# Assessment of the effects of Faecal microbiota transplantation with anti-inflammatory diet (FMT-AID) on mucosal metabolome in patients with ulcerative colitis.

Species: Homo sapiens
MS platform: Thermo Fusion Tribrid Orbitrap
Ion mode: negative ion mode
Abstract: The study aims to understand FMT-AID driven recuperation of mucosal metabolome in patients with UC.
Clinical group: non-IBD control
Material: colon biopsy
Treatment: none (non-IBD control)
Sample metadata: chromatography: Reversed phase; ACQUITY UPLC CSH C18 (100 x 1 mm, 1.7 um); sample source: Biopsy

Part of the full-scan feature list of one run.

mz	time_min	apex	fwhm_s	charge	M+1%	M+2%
267.144	10.26	3.5e4	71	-	-	-
229.181	10.26	3.4e4	12	-	-	-
534.284	10.26	3.3e4	9	-	-	-
305.212	10.26	3.2e4	9	-	-	-
327.164	10.26	3.1e4	89	-	-	-
323.223	10.26	2.3e4	9	-	-	-
291.197	10.26	1.9e4	16	-	-	-
369.228	10.26	1.6e4	12	-	-	-
339.254	10.26	1.4e4	25	-	-	-
128.959	10.26	1.2e4	57	-	-	-
429.160	10.26	1.2e4	11	-	-	-
207.103	10.26	1.2e4	28	-	-	-
451.354	10.29	9.2e4	7	-	-	-
380.221	10.29	4.7e4	7	-	-	-
477.250	10.29	4.6e4	11	-	-	-
385.200	10.29	3.2e4	9	-	-	-
572.292	10.29	2.5e4	76	-	-	-
342.199	10.29	2.4e4	68	-	-	-
493.317	10.29	2.0e4	7	-	-	-
453.232	10.29	1.8e4	73	-	-	-
471.242	10.29	1.6e4	82	-	-	-
241.181	10.32	1.1e5	9	-	-	-
285.207	10.32	1.0e5	9	-	-	-
619.289	10.32	8.5e4	75	1	33	-
522.284	10.32	8.1e4	75	1	27	-
528.310	10.32	7.2e4	27	-	-	-
383.223	10.32	5.3e4	9	-	-	-
165.041	10.32	3.9e4	7	-	-	-
323.169	10.32	3.8e4	75	-	-	-
361.238	10.32	3.8e4	14	-	-	-
309.153	10.32	1.9e4	75	-	-	-
621.306	10.32	1.7e4	71	-	-	-
497.349	10.32	1.6e4	11	-	-	-
363.254	10.32	1.5e4	14	-	-	-
405.241	10.32	1.5e4	55	-	-	-
510.253	10.32	1.3e4	98	-	-	-
662.365	10.32	1.2e4	11	-	-	-
342.183	10.32	1.2e4	69	-	-	-
445.273	10.32	1.2e4	39	-	-	-
885.551	10.32	1.1e4	52	-	-	-
311.160	10.32	1.0e4	14	-	-	-
412.967	10.32	9.6e3	20	-	-	-
509.289	10.35	8.9e4	92	1	27	-
418.245	10.35	8.8e4	73	-	-	-
450.271	10.35	7.0e4	123	-	-	-
802.561	10.35	7.0e4	39	-	-	-
597.305	10.35	6.8e4	71	-	-	-
337.184	10.35	3.3e4	68	-	-	-
339.164	10.35	2.4e4	87	-	-	-
476.315	10.35	2.4e4	16	-	-	-
325.173	10.35	2.3e4	32	-	-	-
854.593	10.35	2.2e4	43	-	-	-
574.313	10.35	2.2e4	14	-	-	-
367.159	10.35	2.0e4	41	-	-	-
402.250	10.35	1.8e4	61	-	-	-
852.577	10.35	1.8e4	28	-	-	-
102.933	10.35	1.6e4	32	-	-	-
339.188	10.35	1.6e4	50	-	-	-
546.282	10.35	1.5e4	76	-	-	-
365.140	10.35	1.5e4	68	-	-	-
189.932	10.35	1.4e4	37	-	-	-
198.932	10.35	1.2e4	73	-	-	-
455.248	10.35	1.1e4	36	-	-	-
226.966	10.35	1.1e4	21	-	-	-
304.914	10.35	1.0e4	14	-	-	-
313.165	10.38	1.1e5	75	1	22	-
447.252	10.38	4.3e4	123	-	-	-
589.350	10.38	4.2e4	7	-	-	-
291.160	10.38	4.0e4	14	-	-	-
595.289	10.38	3.5e4	73	1	30	-
409.236	10.38	3.2e4	92	-	-	-
420.260	10.38	2.8e4	71	-	-	-
148.919	10.38	2.0e4	36	-	-	-
586.346	10.38	1.4e4	7	-	-	-
328.162	10.38	1.4e4	62	-	-	-
353.180	10.38	1.2e4	80	-	-	-
535.310	10.38	1.2e4	62	-	-	-
506.290	10.38	1.1e4	76	-	-	-
528.264	10.38	1.1e4	18	-	-	-
435.275	10.41	1.1e5	7	-	-	-
536.300	10.41	8.6e4	14	1	33	-
341.179	10.41	5.4e4	87	-	-	-
408.312	10.41	3.2e4	5	-	-	-
331.205	10.41	2.9e4	16	-	-	-
407.188	10.41	2.8e4	52	-	-	-
339.214	10.41	2.6e4	14	-	-	-
283.228	10.41	2.5e4	21	-	-	-
173.926	10.41	2.0e4	28	-	-	-
498.290	10.41	2.0e4	84	-	-	-
305.189	10.41	2.0e4	7	-	-	-
287.223	10.41	1.6e4	7	-	-	-
129.936	10.41	1.5e4	25	-	-	-
764.524	10.41	1.5e4	59	-	-	-
311.158	10.41	1.4e4	39	-	-	-
325.250	10.41	1.4e4	59	-	-	-
363.215	10.43	1.2e5	7	-	-	-
376.156	10.43	6.5e4	9	-	-	-
484.276	10.43	2.9e4	92	-	-	-
377.246	10.43	2.7e4	114	-	-	-
381.265	10.43	1.3e4	9	-	-	-
341.270	10.43	1.3e4	9	-	-	-
140.035	10.43	1.0e4	89	-	-	-
307.228	10.46	6.7e4	7	-	-	-
267.197	10.46	5.5e4	9	-	-	-
540.331	10.46	2.2e4	21	-	-	-
325.196	10.46	1.9e4	48	-	-	-
448.247	10.46	1.6e4	11	-	-	-
387.215	10.49	6.2e4	11	-	-	-
301.217	10.49	2.6e4	11	-	-	-
378.242	10.49	2.5e4	14	-	-	-
355.205	10.49	2.4e4	11	-	-	-
375.239	10.49	2.1e4	11	-	-	-
84.990	10.49	1.4e4	148	-	-	-
776.544	10.49	1.4e4	57	-	-	-
311.223	10.52	1.2e5	9	1	18	-
743.413	10.52	9.3e4	9	1	44	-
826.561	10.52	6.8e4	34	-	-	-
580.287	10.52	5.2e4	5	-	-	-
337.206	10.52	1.5e4	78	-	-	-
243.197	10.55	8.2e4	9	-	-	-
401.246	10.55	6.5e4	62	-	-	-
398.266	10.55	3.2e4	9	-	-	-
394.237	10.55	2.6e4	9	-	-	-
467.314	10.55	1.6e4	140	-	-	-
339.190	10.55	1.3e4	48	-	-	-
855.596	10.55	1.1e4	27	-	-	-
772.529	10.55	1.1e4	66	-	-	-
419.248	10.55	1.0e4	68	-	-	-
419.257	10.58	1.2e5	128	-	-	-
375.231	10.58	8.1e4	62	-	-	-
173.538	10.58	7.3e4	14	-	-	-
630.303	10.58	5.5e4	7	-	-	-
403.262	10.58	5.2e4	71	1	28	-
309.175	10.58	5.2e4	68	-	-	-
315.197	10.58	4.8e4	11	-	-	-
616.347	10.58	2.7e4	9	-	-	-
511.304	10.58	2.5e4	105	-	-	-
548.409	10.58	2.5e4	69	1	40	-
355.322	10.58	2.4e4	14	-	-	-
353.201	10.58	2.2e4	75	-	-	-
325.174	10.58	2.1e4	36	-	-	-
389.210	10.58	2.0e4	64	-	-	-
399.231	10.58	1.5e4	55	-	-	-
800.546	10.58	1.3e4	28	-	-	-
434.276	10.58	1.3e4	45	-	-	-
421.272	10.58	1.3e4	57	-	-	-
336.110	10.58	1.3e4	7	-	-	-
289.148	10.58	1.1e4	89	-	-	-
578.347	10.58	1.1e4	27	-	-	-
512.269	10.58	9.9e3	32	-	-	-
368.263	10.58	9.3e3	16	-	-	-
293.179	10.61	1.0e5	69	-	-	-
828.577	10.61	5.8e4	37	1	51	-
305.176	10.61	4.8e4	16	-	-	-
407.257	10.61	4.7e4	61	1	24	-
353.216	10.61	4.4e4	64	-	-	-
778.560	10.61	3.9e4	57	1	47	-
416.229	10.61	3.8e4	68	-	-	-
377.273	10.61	3.6e4	73	-	-	-
409.272	10.61	3.3e4	57	-	-	-
788.546	10.61	3.2e4	112	1	55	-
653.345	10.61	3.1e4	7	-	-	-
550.315	10.61	2.3e4	12	-	-	-
566.347	10.61	2.0e4	30	-	-	-
717.420	10.61	2.0e4	7	-	-	-
740.524	10.61	1.9e4	59	1	50	-
698.514	10.61	1.8e4	66	-	-	-
329.270	10.61	1.4e4	9	-	-	-
482.303	10.61	1.0e4	34	-	-	-
436.291	10.61	9.4e3	20	-	-	-
392.229	10.64	5.7e4	132	-	-	-
459.273	10.64	5.4e4	7	-	-	-
360.161	10.64	4.9e4	7	-	-	-
285.244	10.64	4.9e4	11	-	-	-
803.565	10.64	3.8e4	39	-	-	-
827.565	10.64	3.3e4	36	-	-	-
722.514	10.64	3.2e4	52	1	44	-
830.593	10.64	2.6e4	36	1	51	-
372.312	10.64	2.4e4	14	-	-	-
556.326	10.64	2.4e4	9	-	-	-
371.255	10.64	2.3e4	9	-	-	-
503.265	10.64	1.5e4	41	-	-	-
397.227	10.64	1.2e4	16	-	-	-
463.283	10.64	9.9e3	25	-	-	-
242.176	10.64	9.2e3	30	-	-	-
606.303	10.67	1.0e5	9	-	-	-
528.286	10.67	5.2e4	7	-	-	-
339.213	10.67	1.5e4	34	-	-	-
453.281	10.67	1.2e4	11	-	-	-
640.426	10.67	1.1e4	21	-	-	-
571.469	10.67	1.0e4	14	-	-	-
303.200	10.70	2.2e4	55	-	-	-
561.358	10.70	1.7e4	12	-	-	-
311.180	10.70	1.4e4	23	-	-	-
321.220	10.70	1.1e4	64	-	-	-
325.238	10.70	1.1e4	14	-	-	-
115.923	10.70	9.5e3	32	-	-	-
275.169	10.73	7.8e4	73	1	17	-
492.182	10.73	1.7e4	11	-	-	-
185.118	10.73	1.3e4	57	-	-	-
564.240	10.73	1.3e4	11	-	-	-
339.174	10.73	1.2e4	77	-	-	-
100.926	10.73	1.1e4	25	-	-	-
500.257	10.73	1.0e4	7	-	-	-
295.137	10.73	9.2e3	48	-	-	-
284.223	10.76	1.0e5	9	-	-	-
492.346	10.76	9.2e4	23	1	27	-
243.197	10.76	5.8e4	9	-	-	-
299.031	10.76	3.8e4	43	-	-	-
405.174	10.76	3.8e4	11	-	-	-
568.266	10.76	3.3e4	16	-	-	-
367.231	10.76	3.0e4	64	-	-	-
333.184	10.76	2.0e4	7	-	-	-
351.254	10.76	1.7e4	16	-	-	-
544.450	10.76	1.5e4	16	-	-	-
309.102	10.76	1.2e4	18	-	-	-
305.226	10.76	1.0e4	41	-	-	-
384.161	10.76	9.6e3	11	-	-	-
128.950	10.79	7.5e4	94	-	-	-
554.479	10.79	7.4e4	27	1	41	-
113.926	10.79	7.3e4	89	-	-	-
259.028	10.79	7.3e4	87	-	-	-
442.167	10.79	5.5e4	16	-	-	-
102.932	10.79	4.5e4	92	-	-	-
133.923	10.79	3.5e4	85	-	-	-
328.183	10.79	3.1e4	69	-	-	-
134.894	10.79	3.0e4	34	-	-	-
437.304	10.79	2.8e4	14	-	-	-
594.396	10.79	2.4e4	9	-	-	-
424.255	10.79	2.3e4	73	-	-	-
508.304	10.79	2.1e4	9	-	-	-
145.923	10.79	2.1e4	75	-	-	-
421.227	10.79	2.0e4	68	-	-	-
294.183	10.79	1.9e4	71	-	-	-
572.482	10.79	1.9e4	21	-	-	-
363.255	10.79	1.6e4	7	-	-	-
166.999	10.79	1.5e4	75	-	-	-
400.156	10.79	1.4e4	11	-	-	-
539.432	10.79	1.3e4	11	-	-	-
379.269	10.79	1.2e4	52	-	-	-
91.006	10.79	1.1e4	9	-	-	-
379.216	10.79	9.2e3	27	-	-	-
408.252	10.82	1.3e5	7	-	-	-
447.333	10.82	1.2e5	14	1	23	-
420.252	10.82	1.2e5	9	-	-	-
323.259	10.82	8.2e4	9	-	-	-
117.919	10.82	3.9e4	92	-	-	-
481.300	10.82	3.3e4	52	-	-	-
494.325	10.82	3.1e4	18	-	-	-
381.247	10.82	2.4e4	52	-	-	-
249.153	10.82	2.4e4	71	-	-	-
760.559	10.82	2.3e4	25	1	47	-
285.126	10.82	2.2e4	68	-	-	-
325.174	10.82	2.2e4	32	-	-	-
325.175	10.82	2.0e4	14	-	-	-
408.216	10.82	2.0e4	92	-	-	-
391.289	10.82	1.9e4	43	-	-	-
403.164	10.82	1.5e4	16	-	-	-
405.278	10.82	1.5e4	66	-	-	-
395.263	10.82	1.4e4	55	-	-	-
391.270	10.82	1.4e4	11	-	-	-
387.254	10.82	1.2e4	7	-	-	-
283.138	10.82	1.2e4	66	-	-	-
465.299	10.82	1.1e4	30	-	-	-
227.129	10.82	1.0e4	52	-	-	-
103.003	10.82	1.0e4	36	-	-	-
321.211	10.82	9.9e3	52	-	-	-
354.219	10.82	9.2e3	34	-	-	-
347.259	10.85	6.6e4	11	1	25	-
299.223	10.85	5.3e4	14	-	-	-
433.273	10.85	4.3e4	105	-	-	-
612.331	10.85	4.3e4	7	-	-	-
301.239	10.85	4.0e4	20	-	-	-
510.320	10.85	3.9e4	7	-	-	-
509.396	10.85	2.4e4	7	-	-	-
452.287	10.85	2.2e4	61	-	-	-
383.353	10.85	1.9e4	53	-	-	-
709.408	10.85	1.3e4	12	-	-	-
182.046	10.85	1.1e4	85	-	-	-
189.932	10.85	1.1e4	16	-	-	-
309.171	10.85	1.0e4	12	-	-	-
339.270	10.85	9.4e3	11	-	-	-
582.511	10.88	8.6e4	34	1	42	-
554.302	10.88	7.4e4	9	1	32	-
333.221	10.88	5.6e4	11	-	-	-
474.286	10.88	5.1e4	116	-	-	-
496.341	10.88	4.3e4	18	1	25	-
489.286	10.88	4.2e4	18	1	29	-
422.268	10.88	4.2e4	7	-	-	-
435.288	10.88	3.9e4	105	-	-	-
528.331	10.88	3.6e4	7	-	-	-
504.310	10.88	3.6e4	7	-	-	-
650.277	10.88	3.3e4	7	-	-	-
436.254	10.88	2.7e4	11	-	-	-
747.400	10.88	2.1e4	7	-	-	-
335.218	10.88	1.9e4	7	-	-	-
133.014	10.88	1.8e4	57	-	-	-
335.236	10.88	1.7e4	7	-	-	-
445.333	10.88	1.3e4	21	-	-	-
537.416	10.88	1.2e4	20	-	-	-
448.255	10.88	1.1e4	84	-	-	-
393.241	10.88	1.0e4	21	-	-	-
529.281	10.91	8.1e4	7	1	30	-
727.419	10.91	3.2e4	11	1	45	-
367.247	10.91	3.0e4	7	-	-	-
771.519	10.91	9.4e3	34	-	-	-
544.266	10.94	3.3e4	12	-	-	-
511.292	10.94	2.9e4	7	-	-	-
725.403	10.97	2.3e4	9	-	-	-
635.480	10.97	1.9e4	7	-	-	-
130.929	10.97	1.2e4	21	-	-	-
451.283	11.00	1.1e5	112	-	-	-
423.252	11.00	9.2e4	123	-	-	-
383.190	11.00	2.8e4	14	-	-	-
554.383	11.00	2.7e4	12	-	-	-
614.332	11.00	2.5e4	7	-	-	-
744.555	11.00	2.0e4	69	1	47	-
376.234	11.00	1.7e4	114	-	-	-
470.197	11.00	1.3e4	11	-	-	-
102.933	11.00	1.1e4	9	-	-	-
214.049	11.00	1.0e4	21	-	-	-
531.273	11.00	1.0e4	28	-	-	-
601.327	11.00	1.0e4	12	-	-	-
747.566	11.03	1.0e5	11	1	45	-
485.283	11.03	9.6e4	103	-	-	-
748.529	11.03	8.3e4	41	1	49	-
716.524	11.03	3.6e4	84	1	37	-
700.530	11.03	1.9e4	71	-	-	-
561.355	11.03	1.5e4	7	-	-	-
477.249	11.03	1.4e4	16	-	-	-
766.541	11.03	1.4e4	82	-	-	-
806.583	11.03	1.2e4	7	-	-	-
325.275	11.03	1.1e4	11	-	-	-
123.009	11.03	1.0e4	25	-	-	-
499.309	11.03	9.0e3	7	-	-	-
283.264	11.06	6.7e4	28	1	24	-
750.546	11.06	3.2e4	69	1	54	-
587.374	11.06	2.6e4	12	1	34	-
540.185	11.06	1.9e4	16	-	-	-
773.534	11.06	1.2e4	75	-	-	-
276.161	11.06	9.9e3	27	-	-	-
626.277	11.09	6.7e4	12	1	29	-
397.307	11.09	4.1e4	9	-	-	-
557.321	11.09	3.7e4	27	-	-	-
584.357	11.09	3.3e4	11	1	25	-
135.082	11.09	2.9e4	11	-	-	-
612.262	11.09	2.7e4	16	-	-	-
135.084	11.09	1.6e4	9	-	-	-
135.208	11.09	1.5e4	7	-	-	-
135.333	11.09	1.2e4	7	-	-	-
518.361	11.12	2.7e4	23	-	-	-
325.239	11.12	1.3e4	11	-	-	-
540.242	11.12	1.3e4	7	-	-	-
690.605	11.12	9.6e3	21	-	-	-
947.612	11.15	1.0e5	7	1	51	-
271.228	11.15	8.9e4	9	1	17	-
299.202	11.15	1.8e4	11	-	-	-
113.069	11.15	1.5e4	7	-	-	-
329.270	11.15	1.3e4	23	-	-	-
520.266	11.18	5.4e4	9	-	-	-
513.322	11.18	4.6e4	9	1	32	-
452.298	11.18	4.6e4	9	-	-	-
653.406	11.18	3.4e4	7	-	-	-
552.204	11.18	2.6e4	7	-	-	-
512.337	11.18	2.4e4	7	-	-	-
640.347	11.18	1.9e4	9	-	-	-
902.590	11.18	1.9e4	7	-	-	-
617.418	11.18	1.6e4	12	-	-	-
453.263	11.18	1.6e4	75	-	-	-
578.346	11.18	1.2e4	73	-	-	-
494.363	11.18	9.9e3	20	-	-	-
421.296	11.21	9.9e4	7	1	23	-
173.539	11.21	7.3e4	9	-	-	-
381.174	11.21	5.2e4	11	-	-	-
424.284	11.21	3.8e4	5	-	-	-
468.183	11.21	2.7e4	12	-	-	-
486.286	11.21	2.4e4	112	-	-	-
487.279	11.21	1.1e4	12	-	-	-
429.180	11.21	1.1e4	12	-	-	-
434.276	11.21	1.0e4	32	-	-	-
311.179	11.21	9.8e3	14	-	-	-
445.273	11.21	9.6e3	51	-	-	-
135.030	11.21	9.1e3	12	-	-	-
528.310	11.24	1.2e5	9	1	31	-
701.427	11.24	9.6e4	9	1	47	-
655.422	11.24	9.1e4	9	1	39	-
91.013	11.24	2.5e4	23	-	-	-
478.328	11.24	2.5e4	12	-	-	-
973.627	11.24	2.2e4	16	1	52	-
634.334	11.26	1.2e5	12	1	30	-
556.318	11.26	1.1e5	12	-	-	-
652.293	11.26	4.1e4	11	1	38	-
399.275	11.26	3.6e4	7	-	-	-
558.315	11.26	2.9e4	11	-	-	-
598.336	11.26	2.8e4	12	-	-	-
583.336	11.26	1.9e4	9	-	-	-
141.586	11.26	1.8e4	9	-	-	-
403.307	11.26	1.6e4	64	-	-	-
141.588	11.26	8.8e3	7	-	-	-
448.284	11.29	8.4e4	11	1	24	-
